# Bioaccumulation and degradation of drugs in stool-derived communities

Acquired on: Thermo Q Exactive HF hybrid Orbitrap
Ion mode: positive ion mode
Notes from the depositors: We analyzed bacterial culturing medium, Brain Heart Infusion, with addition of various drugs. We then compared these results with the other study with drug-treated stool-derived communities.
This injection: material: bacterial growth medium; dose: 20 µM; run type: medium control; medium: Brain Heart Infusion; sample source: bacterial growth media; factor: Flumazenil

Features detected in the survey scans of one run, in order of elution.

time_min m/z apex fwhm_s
2.09 273.1269 2.9e6 2
2.09 319.1654 1.7e6 3
2.09 210.1126 1.6e6 3
2.09 270.2176 9.6e5 2
2.09 143.1179 8.6e5 3
2.09 415.2917 7.9e5 5
2.09 447.2604 6.6e5 6
2.09 285.1553 5.5e5 2
2.09 643.3824 5.0e5 2
2.09 459.2637 4.5e5 4
2.09 69.7918 3.1e5 2
2.10 485.3449 3.9e6 3
2.10 388.2920 1.8e6 2
2.10 252.1820 1.4e6 2
2.10 176.1281 1.3e6 2
2.10 199.1442 1.2e6 4
2.10 337.2235 1.1e6 2
2.10 215.1391 1.1e6 3
2.10 147.0765 8.1e5 2
2.10 218.1386 7.9e5 2
2.10 226.1548 5.7e5 2
2.10 247.1290 5.6e5 6
2.10 244.1291 3.5e5 3
2.11 132.1132 4.5e6 2
2.11 269.0883 3.9e6 3
2.11 159.1128 1.3e6 3
2.11 213.0872 1.0e6 3
2.11 449.2742 7.5e5 3
2.11 301.2233 7.1e5 2
2.11 280.1659 5.3e5 3
2.11 154.0976 5.3e5 2
2.11 355.1867 5.1e5 5
2.11 511.2510 3.3e5 2
2.11 564.3508 1.8e6 2
2.11 443.2501 1.5e6 3
2.11 256.2022 1.1e6 3
2.11 739.4136 9.4e5 2
2.11 218.1540 3.5e5 11
2.12 503.2000 2.3e6 2
2.12 673.3193 1.1e6 2
2.12 576.3508 1.0e6 2
2.12 82.0537 8.6e5 3
2.12 314.1790 6.7e5 3
2.12 482.2977 5.0e5 2
2.12 81.0456 4.9e5 2
2.13 407.2388 2.7e6 4
2.13 238.1915 2.6e6 3
2.13 110.0715 2.6e6 2
2.13 562.3348 1.6e6 2
2.13 234.1119 1.3e6 2
2.13 150.0775 1.0e6 2
2.13 287.1712 7.6e5 2
2.13 217.1080 7.2e5 2
2.13 279.1591 6.6e5 12
2.13 134.1176 6.3e5 2
2.13 249.1602 5.1e5 4
2.13 305.1500 5.0e5 2
2.13 361.1981 4.8e5 8
2.13 226.1182 4.7e5 3
2.13 233.1033 1.0e6 2
2.13 329.0052 1.0e6 104
2.13 694.4143 8.3e5 2
2.13 350.2071 8.3e5 2
2.13 69.7046 6.0e5 4
2.13 386.2760 5.7e5 4
2.13 159.0917 5.2e5 2
2.13 476.2254 5.1e5 4
2.13 665.3053 5.0e5 2
2.13 202.1228 4.2e5 8
2.13 387.2601 3.6e5 6
2.13 156.8352 3.2e5 3
2.13 69.7058 3.1e5 4
2.14 357.2286 4.0e6 2
2.14 304.1768 3.9e6 2
2.14 195.1606 3.6e6 2
2.14 324.1456 3.5e6 2
2.14 83.0496 3.4e6 2
2.14 169.0972 2.4e6 3
2.14 344.1819 1.4e6 3
2.14 207.1130 1.2e6 3
2.14 67.5474 8.6e5 3
2.14 544.3134 7.1e5 2
2.14 271.1895 6.9e5 2
2.14 67.5485 5.6e5 2
2.14 394.2337 5.1e5 4
2.14 364.2232 4.9e5 2
2.14 185.0921 4.5e5 3
2.15 224.1758 2.5e6 3
2.15 297.1268 2.0e6 3
2.15 242.1133 1.8e6 7
2.15 528.2487 1.6e6 3
2.15 649.3322 1.0e6 3
2.15 754.4499 8.5e5 2
2.15 790.4130 7.8e5 7
2.15 431.2322 7.1e5 5
2.15 118.0977 7.0e5 2
2.15 172.0969 6.9e5 3
2.15 273.1448 6.6e5 2
2.15 589.3444 4.2e5 2
2.15 176.0818 4.1e5 2
2.15 507.2569 3.8e5 2
2.15 183.1128 1.8e6 3
2.15 253.1184 4.8e5 5
2.15 497.3450 4.6e5 4
2.15 396.2241 4.1e5 3
2.15 350.1938 3.2e5 2
2.16 235.1821 2.3e6 3
2.16 294.1674 1.8e6 2
2.16 257.1008 1.7e6 2
2.16 76.0762 1.4e6 3
2.16 335.0438 1.2e6 2
2.16 550.3356 1.1e6 2
2.16 202.1550 1.0e6 3
2.16 117.1025 1.0e6 3
2.16 673.4040 1.0e6 2
2.16 479.2869 8.5e5 3
2.16 680.3984 7.9e5 3
2.16 346.1608 7.2e5 2
2.16 413.2758 6.9e5 4
2.16 273.0745 6.4e5 2
2.17 725.3985 3.7e6 2
2.17 293.1722 3.4e6 2
2.17 524.3445 2.7e6 3
2.17 173.1285 1.6e6 3
2.17 209.1286 1.5e6 5
2.17 549.3399 1.1e6 2
2.17 214.1073 1.0e6 3
2.17 217.1545 1.0e6 2
2.17 234.1114 9.5e5 2
2.17 82.0536 9.1e5 4
2.17 513.2685 9.0e5 2
2.17 72.0813 8.3e5 3
2.17 374.2762 8.3e5 3
2.17 207.1239 7.5e5 6
2.17 546.3270 6.2e5 3
2.17 758.4550 5.1e5 2
2.17 100.1124 4.3e5 7
2.17 523.1498 4.3e5 4
2.17 154.0743 4.1e5 5
2.17 163.0754 3.4e5 22
2.17 581.3661 1.9e6 2
2.17 229.1548 1.4e6 4
2.17 326.1710 1.3e6 6
2.17 657.3974 1.1e6 3
2.17 399.2599 9.3e5 6
2.17 158.0965 7.9e5 3
2.17 792.4407 7.3e5 2
2.17 732.4653 6.5e5 2
2.17 224.1507 6.2e5 2
2.17 582.3971 5.6e5 3
2.17 171.1129 5.1e5 3
2.17 122.8198 3.5e5 2
2.17 122.8223 3.3e5 2
2.18 221.1033 2.2e6 2
2.18 631.3199 2.2e6 2
2.18 282.1563 1.3e6 3
2.18 422.2400 8.5e5 3
2.18 401.2760 5.4e5 4
2.18 210.1237 4.2e5 4
2.18 498.3283 3.7e5 3
2.18 616.3817 3.5e5 3
2.18 130.0864 3.2e5 7
2.19 362.2081 4.1e6 3
2.19 276.1709 4.0e6 2
2.19 393.2359 3.6e6 2
2.19 638.3876 1.8e6 2
2.19 126.0664 1.1e6 3
2.19 225.1599 1.1e6 3
2.19 305.1499 1.0e6 2
2.19 259.1653 9.0e5 2
2.19 433.2448 8.2e5 5
2.19 315.1915 7.0e5 2
2.19 602.3664 6.5e5 4
2.19 60.5460 5.4e5 3
2.19 196.1162 5.3e5 5
2.19 399.2732 5.3e5 2
2.19 419.1900 4.8e5 2
2.19 243.1834 4.8e5 2
2.19 60.5469 3.9e5 3
2.19 414.1875 3.7e5 4
2.19 170.0812 3.5e5 3
2.20 207.0878 3.6e6 2
2.20 229.0642 3.3e6 3
2.20 455.2617 3.2e6 2
2.20 360.1949 2.6e6 8
2.20 303.1062 2.1e6 2
2.20 461.3335 1.3e6 2
2.20 181.0972 1.3e6 3
2.20 210.1601 1.2e6 2
2.20 378.1658 1.1e6 2
2.20 346.2339 1.1e6 3
2.20 548.2578 1.0e6 2
2.20 351.2021 7.6e5 2
2.20 547.2978 7.3e5 3
2.20 618.3612 7.2e5 2
2.20 414.2349 6.9e5 2
2.20 210.1353 6.6e5 2
2.20 321.1445 6.4e5 2
2.20 228.0689 6.1e5 2
2.20 317.1708 6.0e5 2
